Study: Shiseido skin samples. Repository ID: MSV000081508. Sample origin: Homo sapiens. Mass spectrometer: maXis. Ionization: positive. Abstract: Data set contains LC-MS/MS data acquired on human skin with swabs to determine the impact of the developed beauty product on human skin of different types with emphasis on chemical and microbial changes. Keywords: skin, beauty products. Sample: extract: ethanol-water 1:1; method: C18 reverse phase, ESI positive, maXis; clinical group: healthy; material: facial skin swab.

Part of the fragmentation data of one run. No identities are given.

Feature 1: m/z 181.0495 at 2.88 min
95.049: 121
125.058: 173
127.040: 126
138.030: 126
142.035: 108
148.974: 60
154.123: 85
162.007: 76
162.063: 114
177.981: 59
181.048: 1000

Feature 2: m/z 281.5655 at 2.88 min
123.046: 199
133.101: 90
149.025: 76
163.988: 94
181.050: 1000
182.048: 89
200.000: 89
201.009: 154
209.008: 88
219.015: 127
237.028: 234
239.085: 125
248.073: 77
255.041: 163
258.886: 90
263.115: 130
265.146: 144
279.139: 116

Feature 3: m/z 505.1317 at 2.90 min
129.099: 119
133.103: 102
181.051: 97
192.151: 98
209.153: 244
267.153: 87
355.074: 90
383.104: 120
393.049: 98
395.476: 99
435.053: 92
440.175: 98
444.182: 97
462.175: 141
470.546: 91
480.489: 90
502.175: 120
505.130: 1000

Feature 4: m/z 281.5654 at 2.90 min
121.066: 482
122.034: 534
123.040: 1000
124.043: 410
177.046: 414
181.044: 487
207.050: 508
211.028: 513
213.184: 363
221.094: 560
224.049: 606
224.066: 591
231.072: 466
234.078: 399
236.105: 668
248.081: 523
259.119: 420
270.059: 492

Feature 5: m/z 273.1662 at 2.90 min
85.102: 175
97.065: 179
107.072: 106
123.081: 197
149.101: 159
166.114: 137
185.024: 235
186.941: 187
218.041: 141
219.013: 120
225.088: 141
235.940: 145
241.038: 303
244.100: 233
267.131: 171
273.168: 1000

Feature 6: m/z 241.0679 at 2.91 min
177.009: 817
181.042: 694
199.062: 704
205.020: 684
207.137: 1000
222.969: 847
230.900: 306
231.119: 316

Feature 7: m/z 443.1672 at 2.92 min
110.072: 116
132.086: 114
188.112: 113
208.069: 136
238.126: 143
260.007: 216
296.246: 151
313.057: 122
316.307: 113
347.085: 174
350.233: 117
361.161: 151
362.224: 125
383.139: 160
392.162: 154
395.182: 113
441.310: 134
443.162: 1000

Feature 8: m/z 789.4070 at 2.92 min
128.108: 71
165.089: 62
207.095: 85
231.117: 61
320.208: 78
347.174: 67
348.088: 79
356.068: 103
370.894: 57
473.060: 81
616.688: 59
627.311: 60
633.617: 83
647.100: 66
701.652: 53
704.124: 82
722.064: 54
789.413: 1000

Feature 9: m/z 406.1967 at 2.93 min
129.079: 301
140.048: 257
143.107: 248
208.076: 192
226.086: 189
227.039: 227
249.162: 375
261.128: 209
291.891: 218
296.843: 207
314.159: 207
332.857: 248
345.181: 195
349.143: 242
376.128: 599
381.075: 236
383.123: 251
406.201: 1000

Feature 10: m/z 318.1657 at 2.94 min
99.047: 661
175.074: 739
182.054: 791
182.080: 748
203.083: 592
213.925: 1000
219.096: 992
237.068: 617
239.083: 643
251.995: 791
253.129: 687
253.882: 600
269.902: 791
275.125: 643
279.078: 835
297.095: 661
307.107: 774
316.122: 687

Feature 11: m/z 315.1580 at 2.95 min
149.076: 178
150.059: 89
151.037: 162
152.068: 161
185.905: 89
204.057: 91
218.103: 277
221.135: 143
228.894: 119
260.043: 114
268.202: 95
275.090: 347
279.137: 159
281.132: 124
295.102: 145
299.087: 103
313.196: 100
315.156: 1000

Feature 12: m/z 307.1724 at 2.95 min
89.059: 335
103.075: 268
156.074: 204
195.019: 316
201.048: 387
210.998: 223
225.066: 472
236.057: 238
242.151: 216
258.081: 264
266.132: 197
269.084: 268
271.178: 178
277.145: 360
283.179: 201
287.065: 323
289.142: 253
305.144: 1000

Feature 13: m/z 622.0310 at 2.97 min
171.111: 89
221.934: 84
250.924: 107
255.125: 91
269.929: 128
271.941: 87
274.107: 92
338.104: 83
373.960: 83
375.156: 87
381.176: 137
394.840: 90
415.974: 112
475.992: 100
579.422: 88
588.026: 128
619.200: 369
622.032: 1000

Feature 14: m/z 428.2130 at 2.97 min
100.040: 444
203.140: 350
209.094: 362
216.117: 848
224.894: 436
241.115: 393
249.068: 448
283.122: 397
285.200: 343
294.932: 377
323.194: 393
349.186: 459
369.086: 374
386.848: 339
392.852: 315
426.214: 572
426.256: 595
428.212: 1000

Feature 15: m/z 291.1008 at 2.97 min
98.975: 139
137.060: 432
151.040: 155
157.038: 225
160.982: 107
161.056: 119
177.006: 119
201.120: 182
210.074: 174
236.071: 176
240.953: 124
252.077: 203
263.083: 136
266.079: 160
278.796: 114
282.094: 467
283.100: 126
291.098: 1000

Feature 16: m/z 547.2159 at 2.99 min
185.945: 65
211.025: 66
227.022: 114
247.126: 65
248.924: 107
258.155: 89
267.151: 74
284.882: 79
303.104: 98
305.142: 94
337.101: 73
365.794: 67
430.107: 82
438.328: 94
519.473: 89
543.896: 86
545.177: 72
547.217: 1000

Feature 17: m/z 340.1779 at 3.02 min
110.064: 586
120.077: 531
156.135: 620
173.096: 1000
181.056: 1000
181.070: 814
183.069: 697
187.135: 627
205.059: 758
225.110: 593
227.164: 545
242.036: 517
297.099: 559
310.135: 614
315.107: 682
316.109: 579
321.895: 607
338.206: 517

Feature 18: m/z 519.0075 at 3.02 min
85.027: 237
150.965: 223
167.115: 195
207.084: 207
211.096: 900
218.077: 228
323.193: 212
325.338: 240
352.871: 198
353.040: 209
442.114: 258
442.963: 195
446.025: 307
479.268: 214
498.492: 365
499.000: 195
507.497: 1000
509.309: 230

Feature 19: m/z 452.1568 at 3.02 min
121.063: 186
161.068: 196
185.077: 347
201.010: 234
244.131: 210
249.149: 179
268.078: 189
281.140: 184
289.116: 229
292.083: 288
310.166: 177
333.176: 191
365.700: 184
389.331: 217
390.250: 234
394.193: 193
425.692: 234
450.238: 1000

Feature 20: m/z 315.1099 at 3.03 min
145.065: 184
153.053: 165
165.074: 224
167.069: 371
175.037: 203
207.193: 186
223.062: 165
231.082: 291
231.187: 167
232.101: 173
240.082: 652
288.095: 382
296.922: 228
297.100: 1000
299.096: 279
306.106: 382
309.072: 207
315.105: 502

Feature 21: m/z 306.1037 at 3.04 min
87.078: 363
132.104: 538
137.095: 363
167.070: 1000
180.113: 593
209.013: 346
219.032: 456
232.083: 703
240.197: 363
247.175: 363
252.084: 626
252.169: 396
264.010: 462
265.112: 346
287.071: 352
287.191: 357
290.151: 747
296.966: 566

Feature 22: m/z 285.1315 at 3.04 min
83.083: 88
97.065: 214
131.084: 218
131.986: 184
141.090: 131
163.113: 384
183.001: 106
191.071: 210
211.092: 143
229.960: 102
239.148: 133
247.001: 145
266.046: 190
267.099: 143
269.136: 141
278.131: 192
283.151: 416
285.132: 1000

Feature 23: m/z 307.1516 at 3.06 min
131.070: 78
151.112: 70
176.991: 93
187.153: 79
202.942: 91
208.066: 85
211.090: 84
219.117: 81
226.080: 64
235.108: 64
245.095: 160
255.074: 86
263.110: 196
290.007: 124
291.101: 347
296.107: 77
305.144: 132
307.153: 1000

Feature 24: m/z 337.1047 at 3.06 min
109.103: 183
162.994: 128
163.070: 218
195.096: 125
219.060: 207
234.966: 154
235.064: 123
275.110: 165
279.147: 195
295.082: 171
310.106: 183
317.115: 130
319.091: 262
321.205: 134
328.097: 165
335.182: 276
335.259: 130
337.108: 1000

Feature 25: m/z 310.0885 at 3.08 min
101.061: 114
127.041: 123
137.990: 112
155.072: 183
160.997: 116
181.108: 112
183.065: 150
189.010: 123
217.042: 114
217.120: 103
224.117: 104
245.095: 289
275.207: 160
277.767: 126
291.098: 184
292.240: 102
293.066: 162
310.088: 1000

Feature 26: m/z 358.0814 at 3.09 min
89.060: 283
99.043: 277
110.034: 247
133.084: 250
159.062: 438
164.044: 258
184.040: 389
201.027: 280
216.119: 269
232.125: 253
239.856: 264
259.042: 348
263.087: 399
297.076: 269
310.090: 1000
311.079: 342
319.102: 375
337.171: 361

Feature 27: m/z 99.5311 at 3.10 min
82.013: 327
88.022: 1000
91.024: 46
97.032: 492

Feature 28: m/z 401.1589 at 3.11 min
84.045: 1000
141.094: 683
167.037: 605
176.098: 577
183.036: 619
191.005: 753
250.055: 570
259.129: 627
277.155: 570
281.135: 598
283.076: 584
285.084: 753
296.918: 613
323.221: 584
324.132: 605
352.930: 563
363.208: 613
391.167: 789

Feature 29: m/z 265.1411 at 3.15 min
99.044: 65
141.087: 54
167.020: 36
169.038: 57
170.995: 78
182.042: 65
205.084: 38
219.111: 68
223.096: 62
231.101: 56
231.141: 43
241.914: 45
246.003: 68
246.967: 41
247.056: 54
249.110: 47
249.143: 54
265.141: 1000

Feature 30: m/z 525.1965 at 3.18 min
97.073: 119
181.049: 1000
199.065: 349
200.062: 270
203.082: 118
210.024: 118
249.076: 132
263.130: 130
266.140: 126
269.965: 184
343.098: 468
351.126: 109
371.856: 115
389.938: 166
423.122: 176
440.012: 132
443.130: 160
502.233: 116

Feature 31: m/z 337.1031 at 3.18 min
81.035: 64
115.116: 88
184.072: 144
191.094: 76
191.145: 85
233.098: 84
236.891: 80
239.185: 78
279.172: 69
285.110: 105
291.184: 67
302.883: 62
319.105: 146
320.183: 68
325.098: 80
327.087: 86
335.183: 535
337.104: 1000

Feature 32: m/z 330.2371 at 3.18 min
97.029: 374
155.077: 457
198.070: 311
211.077: 648
235.083: 348
253.087: 1000
256.874: 363
258.861: 386
258.899: 344
267.093: 468
268.118: 382
271.094: 333
279.069: 318
295.194: 322
303.195: 386
311.141: 880
312.123: 446
316.164: 472

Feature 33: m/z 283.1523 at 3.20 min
107.090: 93
123.039: 109
151.049: 135
159.080: 153
180.132: 71
224.895: 34
228.048: 105
236.060: 63
241.219: 101
247.169: 76
253.085: 142
265.011: 69
281.167: 56
283.153: 1000

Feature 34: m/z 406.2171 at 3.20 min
85.040: 113
86.101: 139
166.087: 126
173.136: 130
176.096: 98
191.073: 102
200.103: 100
203.069: 118
231.102: 119
264.953: 97
291.180: 105
291.200: 111
347.206: 136
358.103: 110
385.198: 116
387.110: 108
404.207: 114
406.218: 1000

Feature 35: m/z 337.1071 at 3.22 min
138.040: 119
157.062: 100
167.104: 117
175.151: 111
181.054: 119
182.055: 101
219.135: 102
223.060: 97
265.144: 132
272.135: 142
275.082: 112
279.886: 139
286.042: 106
294.902: 158
296.920: 153
335.148: 332
335.184: 649
337.105: 1000

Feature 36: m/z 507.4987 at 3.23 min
95.008: 571
137.062: 1000
172.137: 656
181.049: 948
182.050: 773
228.249: 597
283.151: 546
307.250: 650
314.210: 728
319.172: 701
347.158: 643
379.958: 552
392.221: 617
427.300: 714
451.238: 760
464.257: 636
488.849: 832
507.502: 559

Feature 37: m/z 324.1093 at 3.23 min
111.082: 664
125.046: 916
143.065: 718
212.093: 870
217.158: 549
219.029: 412
221.052: 496
238.093: 595
261.143: 626
263.032: 443
263.082: 580
269.160: 656
271.925: 382
277.130: 611
285.272: 389
291.040: 1000
299.926: 489
322.208: 534

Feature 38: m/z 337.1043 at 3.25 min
105.036: 249
127.069: 208
149.018: 201
160.083: 245
189.090: 247
201.025: 238
221.103: 268
225.161: 203
233.080: 272
259.111: 286
276.044: 342
283.070: 224
285.072: 219
295.049: 256
308.906: 365
327.893: 213
335.117: 219
337.100: 1000

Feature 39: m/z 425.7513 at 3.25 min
89.066: 624
116.068: 438
133.083: 1000
151.108: 412
166.089: 541
173.057: 485
177.122: 428
205.090: 629
223.059: 412
237.088: 572
265.138: 510
283.172: 443
310.913: 505
340.893: 510
367.208: 479
381.047: 417
417.245: 603
421.078: 546

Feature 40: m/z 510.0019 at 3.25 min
135.067: 311
137.065: 386
159.078: 489
165.092: 367
233.133: 356
241.037: 318
268.069: 341
306.867: 352
343.095: 383
376.654: 322
385.852: 299
409.050: 307
414.915: 326
465.133: 360
469.004: 394
498.486: 1000
500.086: 352
507.502: 898

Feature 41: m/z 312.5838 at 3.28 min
136.044: 63
160.988: 123
179.001: 110
181.050: 1000
181.089: 81
183.052: 85
197.011: 222
215.022: 251
233.030: 78
237.026: 74
249.048: 119
251.165: 74
267.052: 155
277.053: 77
283.024: 148
285.063: 299
295.051: 581
301.076: 499

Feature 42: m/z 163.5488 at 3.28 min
105.034: 1000
106.035: 380
128.913: 98
137.012: 142
143.994: 144
145.022: 131
152.037: 251
155.024: 221

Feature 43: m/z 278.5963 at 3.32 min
111.046: 124
128.994: 108
131.092: 152
147.087: 208
151.037: 279
165.108: 124
177.057: 171
185.013: 159
194.084: 112
196.076: 169
197.047: 109
211.075: 159
219.084: 135
222.051: 121
224.084: 122
225.089: 235
251.111: 118
267.091: 1000

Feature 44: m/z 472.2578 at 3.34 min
90.069: 89
133.083: 259
177.134: 85
183.035: 68
209.024: 75
229.060: 65
295.332: 66
344.890: 64
345.104: 68
354.230: 69
363.373: 78
447.137: 93
451.987: 80
461.259: 69
469.246: 87
469.277: 79
469.752: 174
472.256: 1000

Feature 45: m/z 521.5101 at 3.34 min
137.060: 246
177.118: 231
181.050: 231
191.091: 218
225.120: 216
234.033: 318
252.107: 221
305.143: 216
337.099: 271
341.989: 228
395.990: 411
480.485: 313
489.486: 326
498.493: 426
498.995: 238
507.445: 221
507.501: 1000
519.162: 378

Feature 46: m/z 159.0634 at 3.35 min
88.954: 864
135.003: 727
148.981: 1000

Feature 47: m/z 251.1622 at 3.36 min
151.106: 77
166.050: 90
178.089: 29
182.992: 76
193.041: 59
198.930: 208
199.070: 74
200.056: 124
205.119: 88
213.953: 75
215.090: 70
216.946: 238
224.094: 144
227.962: 67
234.954: 384
235.250: 25
241.899: 53
251.165: 1000

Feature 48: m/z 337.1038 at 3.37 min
95.053: 109
103.040: 95
108.078: 117
119.083: 109
151.037: 162
200.101: 93
221.079: 183
237.132: 101
261.119: 116
266.133: 87
293.926: 107
306.951: 99
318.310: 88
321.177: 101
326.177: 88
328.928: 90
335.184: 680
337.104: 1000

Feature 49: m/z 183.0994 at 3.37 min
133.980: 254
141.954: 131
151.063: 195
156.134: 49
156.151: 69
159.059: 211
159.967: 712
161.096: 1000
162.078: 301
165.090: 180
177.981: 170
179.104: 296
183.102: 967

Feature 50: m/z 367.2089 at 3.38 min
89.062: 30
95.087: 30
123.039: 30
139.111: 29
240.090: 39
242.117: 35
248.068: 28
251.122: 261
258.878: 43
265.160: 42
267.130: 31
296.976: 34
309.170: 135
325.271: 31
349.195: 46
365.133: 47
365.188: 156
367.209: 1000

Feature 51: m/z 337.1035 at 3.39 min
147.073: 170
192.136: 100
209.045: 111
235.092: 139
254.098: 158
258.055: 171
267.105: 97
275.128: 149
299.116: 158
308.904: 132
312.917: 116
319.117: 107
319.188: 199
321.204: 105
326.918: 187
329.182: 99
335.182: 890
337.106: 1000

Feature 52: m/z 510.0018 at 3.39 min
87.043: 335
129.102: 260
195.063: 451
197.060: 283
252.027: 260
267.150: 269
281.138: 263
289.224: 263
290.099: 280
321.933: 410
361.077: 260
432.016: 402
451.506: 269
463.060: 277
476.180: 283
498.487: 1000
498.997: 266
507.503: 619

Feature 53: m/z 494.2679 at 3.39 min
89.059: 236
133.080: 116
179.088: 116
218.007: 112
221.121: 108
233.067: 122
234.091: 121
275.335: 112
278.163: 112
279.172: 108
372.178: 118
399.316: 165
435.219: 131
441.916: 153
483.279: 125
483.772: 124
492.298: 118
494.266: 1000

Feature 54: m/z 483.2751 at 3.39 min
89.059: 747
133.094: 841
181.061: 594
201.073: 717
221.132: 652
237.117: 768
271.066: 826
272.061: 630
292.815: 587
296.844: 710
297.160: 674
300.945: 1000
375.210: 732
406.914: 681
461.270: 623
464.895: 659
466.266: 732
470.228: 848

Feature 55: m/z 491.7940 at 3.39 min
89.059: 337
133.085: 1000
134.039: 362
165.104: 380
205.065: 366
213.929: 358
217.077: 344
221.136: 563
254.147: 419
258.117: 373
426.827: 412
433.215: 333
447.330: 362
468.383: 351
469.254: 408
472.908: 355
483.171: 373
483.282: 452

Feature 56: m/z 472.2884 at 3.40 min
89.057: 322
133.088: 1000
155.097: 286
177.112: 816
178.120: 336
199.136: 367
211.907: 378
311.219: 325
312.082: 307
312.192: 364
328.209: 286
344.984: 343
365.149: 304
369.360: 322
400.780: 364
413.267: 544
414.155: 343
456.138: 322

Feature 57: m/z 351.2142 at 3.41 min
123.081: 61
139.090: 65
174.071: 63
203.031: 46
235.092: 97
235.110: 75
245.145: 42
254.034: 41
259.128: 34
304.157: 37
311.085: 41
331.220: 67
333.059: 76
333.204: 82
341.096: 67
349.159: 69
349.199: 170
351.213: 1000

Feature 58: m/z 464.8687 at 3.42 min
137.094: 289
159.124: 343
238.011: 324
243.071: 404
249.154: 346
270.109: 324
281.896: 314
315.098: 301
315.146: 340
321.111: 314
333.062: 1000
393.832: 321
410.196: 378
412.883: 304
449.146: 311
449.715: 359
463.234: 699
464.873: 292

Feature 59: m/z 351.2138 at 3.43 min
158.008: 55
190.044: 45
196.085: 54
227.179: 47
229.161: 47
231.022: 45
235.091: 97
247.068: 52
260.116: 58
264.042: 50
275.210: 50
317.162: 57
329.168: 63
333.058: 81
333.202: 100
335.212: 53
349.203: 47
351.216: 1000

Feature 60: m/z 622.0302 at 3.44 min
219.021: 86
290.934: 99
311.082: 174
313.074: 78
333.054: 133
333.088: 79
351.971: 79
375.940: 95
392.976: 95
393.970: 81
429.839: 76
455.993: 86
478.055: 97
524.291: 97
540.008: 237
545.894: 82
587.222: 79
622.029: 1000

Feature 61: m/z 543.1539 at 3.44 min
120.079: 240
137.060: 197
151.044: 335
169.051: 189
186.080: 195
231.049: 288
233.072: 288
252.904: 230
254.145: 206
254.199: 210
299.905: 215
324.346: 195
329.895: 266
333.061: 1000
334.861: 288
378.885: 240
494.128: 195
541.269: 399

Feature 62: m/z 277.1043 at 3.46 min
192.052: 170
194.914: 99
196.083: 156
209.120: 98
212.917: 73
230.008: 93
230.934: 122
233.137: 79
237.086: 68
255.759: 110
257.112: 127
261.000: 53
261.038: 110
261.142: 40
263.098: 79
277.107: 1000

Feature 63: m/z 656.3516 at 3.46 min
187.114: 155
337.191: 97
397.253: 95
429.701: 90
436.653: 121
463.137: 100
474.005: 88
531.766: 102
559.321: 100
562.766: 104
568.604: 89
580.983: 87
609.081: 88
612.982: 234
616.815: 88
653.328: 89
654.217: 92
656.351: 1000

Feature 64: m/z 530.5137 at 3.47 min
133.088: 1000
232.132: 238
257.051: 238
297.157: 276
305.137: 247
335.138: 206
357.194: 213
370.166: 262
408.008: 233
454.813: 251
454.950: 202
470.231: 204
507.276: 235
507.492: 238
511.005: 222
519.013: 895
519.499: 202
528.255: 213

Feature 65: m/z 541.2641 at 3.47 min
133.085: 143
249.117: 153
298.841: 150
301.139: 143
313.157: 287
316.160: 140
335.154: 140
385.063: 150
394.086: 156
440.151: 164
441.229: 247
493.166: 156
498.498: 151
507.513: 345
526.987: 143
538.298: 935
538.798: 1000
539.301: 250

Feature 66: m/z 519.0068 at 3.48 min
89.060: 651
132.099: 631
133.087: 939
181.046: 433
202.110: 329
311.835: 473
387.080: 389
419.862: 376
451.955: 332
457.279: 329
461.735: 386
486.857: 359
491.280: 500
498.490: 433
503.294: 440
507.498: 1000
513.693: 342
516.278: 409

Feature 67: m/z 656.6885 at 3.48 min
129.109: 108
159.115: 88
186.119: 97
187.108: 103
215.102: 122
295.200: 94
301.137: 93
323.069: 92
355.121: 102
397.184: 94
446.270: 97
465.111: 92
499.411: 89
520.169: 95
520.281: 89
589.339: 94
606.661: 127
656.688: 1000

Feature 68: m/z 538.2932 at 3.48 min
117.092: 193
133.087: 217
222.066: 260
229.150: 234
263.122: 217
269.020: 210
302.936: 295
303.091: 212
305.155: 225
310.887: 232
369.061: 230
370.873: 214
436.909: 232
478.274: 199
507.993: 217
535.277: 320
536.274: 230
538.295: 1000

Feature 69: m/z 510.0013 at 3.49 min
118.087: 165
175.097: 176
181.084: 161
225.050: 169
239.058: 169
259.056: 174
280.929: 165
293.082: 191
337.874: 180
428.226: 178
446.992: 163
494.234: 163
498.513: 462
498.997: 345
499.514: 176
507.259: 187
507.496: 1000
508.487: 258

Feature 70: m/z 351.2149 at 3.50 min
193.051: 74
201.070: 79
220.141: 67
241.146: 71
248.949: 77
268.088: 64
272.264: 81
286.103: 109
291.158: 72
299.905: 73
308.312: 109
332.895: 109
335.175: 157
340.070: 82
345.157: 67
349.132: 224
349.196: 280
351.217: 1000

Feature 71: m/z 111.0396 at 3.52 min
79.018: 593
88.021: 1000
88.122: 263
91.032: 598
97.030: 636
99.010: 569
100.899: 72
101.039: 469
108.029: 354
109.040: 426

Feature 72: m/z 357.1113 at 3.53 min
129.061: 534
135.078: 629
137.068: 587
151.036: 1000
164.102: 577
192.072: 492
193.052: 793
254.917: 508
263.878: 519
307.103: 450
327.038: 407
329.165: 455
337.067: 428
337.169: 550
338.907: 413
339.114: 593
341.236: 476
355.285: 709

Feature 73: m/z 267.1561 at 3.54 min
115.085: 119
193.039: 95
196.038: 179
206.992: 106
215.036: 49
216.088: 83
223.092: 72
225.120: 137
229.070: 66
235.045: 73
248.935: 141
250.120: 87
253.087: 154
258.941: 81
265.089: 99
267.157: 1000

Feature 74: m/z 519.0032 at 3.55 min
181.056: 371
213.087: 385
252.042: 371
274.221: 360
349.198: 502
358.300: 342
375.165: 480
419.132: 563
428.508: 389
458.282: 356
458.518: 429
491.077: 396
498.493: 622
500.217: 382
507.495: 1000
507.995: 458
517.207: 382
518.996: 393
